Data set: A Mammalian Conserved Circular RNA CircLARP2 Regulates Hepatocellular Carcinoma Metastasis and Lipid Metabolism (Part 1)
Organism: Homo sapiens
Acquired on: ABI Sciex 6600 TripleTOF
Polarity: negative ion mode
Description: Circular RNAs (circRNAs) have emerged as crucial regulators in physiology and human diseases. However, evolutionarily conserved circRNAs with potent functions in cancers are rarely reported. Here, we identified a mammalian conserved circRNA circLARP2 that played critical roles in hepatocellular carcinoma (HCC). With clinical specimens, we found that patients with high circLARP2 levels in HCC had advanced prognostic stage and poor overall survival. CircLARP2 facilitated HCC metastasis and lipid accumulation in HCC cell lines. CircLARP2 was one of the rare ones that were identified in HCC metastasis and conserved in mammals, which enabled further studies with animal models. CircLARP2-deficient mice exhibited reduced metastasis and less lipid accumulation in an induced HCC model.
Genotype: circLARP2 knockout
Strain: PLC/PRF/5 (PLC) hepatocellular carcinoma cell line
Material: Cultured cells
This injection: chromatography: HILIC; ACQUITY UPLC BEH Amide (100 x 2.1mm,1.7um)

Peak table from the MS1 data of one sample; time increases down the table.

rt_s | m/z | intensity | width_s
617 | 233.157 | 2.1e3 | 5
618 | 250.145 | 1.4e3 | 19
618 | 283.264 | 2.8e3 | 19
619 | 258.924 | 1.6e3 | 3
619 | 248.975 | 3.6e3 | 2
619 | 114.935 | 1.1e3 | 13
622 | 250.144 | 1.4e3 | 3
622 | 119.947 | 1.4e3 | 43
622 | 172.958 | 2.1e3 | 8
624 | 248.974 | 3.8e3 | 3
624 | 114.937 | 1.3e3 | 3
624 | 255.233 | 3.8e3 | 30
624 | 75.962 | 2.0e3 | 36
625 | 283.267 | 2.5e3 | 3
626 | 172.957 | 2.3e3 | 9
626 | 185.155 | 2.1e3 | 15
626 | 129.092 | 1.1e3 | 7
626 | 96.962 | 1.2e3 | 3
627 | 77.970 | 1.7e3 | 34
627 | 250.148 | 1.4e3 | 1
627 | 143.108 | 3.3e3 | 19
629 | 188.939 | 1.5e3 | 15
629 | 94.981 | 8.0e3 | 52
630 | 154.948 | 3.7e3 | 17
630 | 219.173 | 1.6e3 | 2
630 | 250.144 | 1.6e3 | 5
631 | 248.973 | 3.4e3 | 16
631 | 283.267 | 2.5e3 | 3
632 | 172.959 | 2.3e3 | 4
632 | 219.176 | 2.0e3 | 27
632 | 158.127 | 1.9e3 | 37
633 | 154.946 | 3.8e3 | 2
633 | 265.148 | 2.3e3 | 19
634 | 255.232 | 3.5e3 | 3
634 | 172.142 | 1.2e3 | 10
635 | 172.962 | 2.1e3 | 2
635 | 185.154 | 2.6e3 | 11
635 | 223.029 | 1.1e3 | 11
636 | 183.139 | 2.6e3 | 24
637 | 134.894 | 1.3e3 | 39
